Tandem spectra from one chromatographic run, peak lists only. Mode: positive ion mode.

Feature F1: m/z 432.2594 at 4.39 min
- 415.1978 100%
- 414.3596 16%
- 413.2348 5%
- 397.1975 14%
- 396.4065 10%
- 387.1792 18%
- 381.2009 3%
- 377.1683 6%
- 369.1855 4%
- 355.1405 5%
- 302.2365 5%
- 157.1041 4%
- 153.0579 3%
- 127.1262 4%
- 123.1347 4%
- 113.1091 6%
- 111.1311 4%
- 98.9967 5%

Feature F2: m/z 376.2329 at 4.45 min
- 359.1671 100%
- 358.2914 22%
- 341.1806 38%
- 331.3114 6%
- 316.0860 6%
- 299.2204 7%
- 246.2508 5%
- 202.1220 8%
- 201.1307 7%
- 169.0876 8%
- 157.0643 46%
- 141.1225 5%
- 123.0438 7%
- 115.1393 5%
- 113.1314 12%
- 111.1375 7%
- 99.0566 34%
- 97.0839 12%

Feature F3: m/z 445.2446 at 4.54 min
- 436.8599 16%
- 436.1691 7%
- 429.1982 27%
- 428.2843 56%
- 427.3267 100%
- 426.4537 10%
- 417.2977 7%
- 410.3316 14%
- 409.2865 13%
- 399.3024 9%
- 387.2188 10%
- 386.4425 8%
- 385.0925 12%
- 371.2619 8%
- 357.2193 7%
- 329.2964 8%
- 313.1740 9%
- 255.1070 8%

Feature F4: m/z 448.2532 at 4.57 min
- 431.2173 27%
- 430.3505 11%
- 429.4683 6%
- 413.2334 8%
- 371.2675 3%
- 355.7160 100%
- 347.1505 4%
- 318.2180 9%
- 204.1151 3%
- 169.0549 8%
- 157.0566 4%
- 123.0701 4%
- 115.0543 5%
- 113.0202 4%
- 111.0341 3%
- 109.1240 4%
- 99.0954 5%
- 97.0597 3%

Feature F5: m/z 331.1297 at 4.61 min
- 314.1563 7%
- 313.1591 31%
- 303.2861 3%
- 295.1621 4%
- 289.1851 2%
- 285.2221 5%
- 275.0661 100%
- 271.2339 4%
- 255.0711 3%
- 253.2406 4%
- 231.1049 44%
- 227.0616 10%
- 180.9715 7%
- 177.0924 2%
- 175.0179 69%
- 123.1119 3%
- 101.1168 4%
- 83.0797 11%

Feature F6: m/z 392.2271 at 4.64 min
- 375.2186 100%
- 374.3339 82%
- 373.3914 20%
- 369.1946 11%
- 357.1932 36%
- 351.2943 17%
- 341.3165 9%
- 337.0543 16%
- 332.2450 11%
- 329.2552 13%
- 157.1448 23%
- 115.1376 11%
- 113.0500 27%
- 111.1406 9%
- 109.1002 10%
- 101.0741 12%
- 99.1140 26%
- 97.1127 20%

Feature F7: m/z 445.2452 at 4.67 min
- 436.7313 51%
- 429.2094 36%
- 428.2452 72%
- 427.3105 100%
- 426.4109 9%
- 410.4333 10%
- 399.3465 14%
- 394.3273 8%
- 389.1174 9%
- 387.3351 11%
- 385.2270 17%
- 382.2733 13%
- 357.3774 10%
- 341.0847 7%
- 333.3685 8%
- 313.2924 8%
- 311.2914 8%
- 255.2361 9%

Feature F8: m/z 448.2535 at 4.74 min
- 448.2542 11%
- 431.2572 13%
- 430.3510 7%
- 429.3994 2%
- 413.2474 3%
- 392.1805 3%
- 391.2127 3%
- 371.1115 2%
- 355.7160 100%
- 347.1897 5%
- 318.1802 4%
- 169.0680 4%

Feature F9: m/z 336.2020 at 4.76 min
- 319.1715 50%
- 318.2491 100%
- 308.3391 5%
- 301.2075 14%
- 300.3032 8%
- 294.2654 6%
- 291.1540 5%
- 290.1312 15%
- 278.1974 7%
- 276.1911 11%
- 232.1699 5%
- 222.2057 12%
- 179.2054 6%
- 123.1342 11%
- 115.1465 9%
- 113.0946 5%
- 109.0411 5%
- 97.0811 15%

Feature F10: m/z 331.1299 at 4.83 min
- 314.1744 27%
- 313.1948 100%
- 303.2314 8%
- 295.1676 10%
- 289.1695 12%
- 285.2687 16%
- 275.0785 51%
- 273.2012 9%
- 271.2273 23%
- 255.2333 12%
- 253.0226 26%
- 243.1850 7%
- 231.1504 20%
- 215.2722 7%
- 203.1664 15%
- 177.1664 10%
- 175.0275 32%
- 123.1357 7%

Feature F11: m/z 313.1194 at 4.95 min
- 295.1481 36%
- 283.1769 3%
- 277.1434 6%
- 267.1719 9%
- 257.0356 100%
- 255.1851 5%
- 253.1451 7%
- 239.1163 6%
- 231.0949 3%
- 227.0636 7%
- 225.1692 7%
- 195.1530 3%
- 185.0509 4%
- 183.1241 5%
- 175.0210 26%
- 171.1416 3%
- 169.0671 3%
- 83.0465 56%

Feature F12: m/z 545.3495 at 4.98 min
- 528.3286 3%
- 527.3669 5%
- 510.3909 2%
- 495.2840 4%
- 488.1829 26%
- 485.1493 2%
- 479.2338 7%
- 478.3501 100%
- 472.6801 7%
- 451.7909 3%
- 444.7035 3%

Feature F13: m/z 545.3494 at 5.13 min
- 529.5870 3%
- 528.3012 9%
- 527.3170 13%
- 509.3383 3%
- 495.2186 22%
- 488.1864 100%
- 487.5552 5%
- 485.1562 4%
- 482.4229 7%
- 479.3987 5%
- 478.7705 39%
- 478.1699 71%
- 463.1569 4%
- 450.1199 3%
- 445.3385 4%
- 444.6506 15%
- 422.6504 5%
- 391.2402 4%

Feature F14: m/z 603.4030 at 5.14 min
- 594.7923 2%
- 586.4756 12%
- 585.4708 11%
- 557.6885 3%
- 546.6201 2%
- 545.3745 100%
- 537.0463 33%
- 511.0103 2%
- 510.1577 13%

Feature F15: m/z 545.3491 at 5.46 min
- 528.3248 3%
- 527.2102 3%
- 499.1226 4%
- 479.1891 11%
- 478.3823 100%
- 445.3971 5%
- 325.2243 3%

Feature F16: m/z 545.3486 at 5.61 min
- 539.1158 7%
- 536.1978 27%
- 522.9435 6%
- 501.8473 10%
- 498.4970 6%
- 488.9803 16%
- 478.7351 12%
- 473.8752 6%
- 459.8032 32%
- 459.1560 100%
- 454.3206 7%
- 446.3370 45%
- 445.3837 79%
- 325.1917 6%
- 319.1490 6%
- 295.7054 6%
- 273.2808 9%
- 253.1687 11%

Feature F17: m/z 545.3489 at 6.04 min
- 540.6732 28%
- 537.0130 16%
- 528.4792 13%
- 527.4194 75%
- 526.3613 100%
- 511.5820 16%
- 509.4302 11%
- 499.3600 82%
- 485.5091 35%
- 471.2780 22%
- 437.7659 16%
- 430.0041 27%
- 401.3201 14%
- 392.4248 12%
- 341.1215 17%
- 295.1866 11%
- 255.0685 21%
- 221.1452 24%

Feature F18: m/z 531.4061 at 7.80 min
- 513.3950 9%
- 512.3904 6%
- 186.0777 20%
- 185.0770 34%
- 184.0733 100%
- 124.9997 2%
- 105.1100 13%
- 104.1068 44%

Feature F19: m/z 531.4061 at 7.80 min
- 513.4429 81%
- 512.4788 100%
- 511.6796 5%
- 186.0841 4%
- 185.0912 10%
- 184.0946 31%

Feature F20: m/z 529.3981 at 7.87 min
- 512.3919 11%
- 347.3369 3%
- 185.0769 23%
- 184.0732 100%
- 105.1100 9%
- 104.1067 40%

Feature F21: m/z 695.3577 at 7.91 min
- 689.5386 2%
- 688.4981 2%
- 687.3229 13%
- 686.6329 100%
- 678.5679 2%
- 677.4603 8%
- 659.4783 3%
- 658.7585 8%
- 657.1139 13%
- 654.4205 4%
- 649.6515 2%
- 637.4664 2%
- 635.3604 4%
- 621.4084 2%
- 598.4775 2%
- 581.3272 2%
- 565.6667 3%

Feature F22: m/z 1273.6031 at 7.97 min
- 851.8390 2%
- 656.1380 3%
- 637.3057 21%
- 581.2426 100%
- 559.8586 2%
- 532.8656 2%
- 525.1808 31%
- 450.0184 2%
- 393.0874 8%
- 360.3589 2%
- 337.0240 4%
- 307.3448 2%

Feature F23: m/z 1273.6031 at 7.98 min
- 637.3638 100%
- 581.3038 36%
- 525.2162 11%

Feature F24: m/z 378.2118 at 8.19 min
- 361.2072 40%
- 360.1473 43%
- 343.2528 9%
- 319.1875 39%
- 318.0082 14%
- 248.1797 9%
- 196.1091 46%
- 195.1647 100%
- 157.0891 14%
- 141.0565 8%
- 137.1660 7%
- 115.1169 21%
- 113.0944 14%
- 111.1321 9%
- 101.0723 14%
- 99.0283 28%
- 97.0238 19%
- 95.0672 7%

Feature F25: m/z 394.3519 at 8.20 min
- 377.3053 100%
- 376.2599 18%
- 358.2547 2%
- 209.0827 16%

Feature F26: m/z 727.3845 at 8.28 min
- 727.3815 33%
- 669.3302 100%
- 667.2759 3%
- 613.2686 38%
- 559.1027 3%
- 557.1998 4%
- 516.5457 3%
- 488.8424 4%
- 425.2191 4%
- 421.2014 3%
- 378.7433 4%
- 369.1817 12%
- 346.7704 3%
- 295.2599 4%
- 255.0381 3%
- 195.0982 5%
- 137.0561 4%
- 123.0416 6%

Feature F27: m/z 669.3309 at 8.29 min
- 669.3304 33%
- 613.2688 83%
- 557.2062 53%
- 501.1431 4%
- 383.1982 4%
- 369.1821 100%
- 353.1874 3%
- 339.1721 3%
- 313.1198 32%
- 283.1093 13%
- 245.0935 8%
- 227.0468 4%
- 189.0311 3%
- 181.0260 21%

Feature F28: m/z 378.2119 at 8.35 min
- 361.2554 10%
- 360.2896 12%
- 337.1538 3%
- 320.2582 4%
- 319.2008 100%
- 248.1638 3%
- 196.1524 3%
- 195.1766 3%
- 157.1362 5%
- 151.0957 5%
- 141.1143 4%
- 122.9520 4%
- 115.0557 4%
- 113.0894 3%
- 111.0189 4%
- 101.0614 4%
- 99.0843 7%
- 97.0510 5%

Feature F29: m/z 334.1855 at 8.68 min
- 317.1794 100%
- 316.2849 99%
- 299.2331 18%
- 292.3042 13%
- 274.1419 25%
- 257.1275 13%
- 204.1232 16%
- 171.0804 38%
- 169.0741 32%
- 167.1239 18%
- 157.1687 23%
- 155.1263 13%
- 149.1467 19%
- 141.1573 14%
- 113.0928 29%
- 111.1354 22%
- 101.0931 34%
- 99.0972 20%

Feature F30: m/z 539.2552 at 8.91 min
- 521.4789 5%
- 483.2159 100%
- 287.1508 3%
- 253.1505 18%
- 231.0892 33%
- 175.0380 15%
- 159.0913 45%
- 144.0658 2%
- 141.1113 2%
- 131.0853 4%

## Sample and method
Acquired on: LTQ Velos ETD
Study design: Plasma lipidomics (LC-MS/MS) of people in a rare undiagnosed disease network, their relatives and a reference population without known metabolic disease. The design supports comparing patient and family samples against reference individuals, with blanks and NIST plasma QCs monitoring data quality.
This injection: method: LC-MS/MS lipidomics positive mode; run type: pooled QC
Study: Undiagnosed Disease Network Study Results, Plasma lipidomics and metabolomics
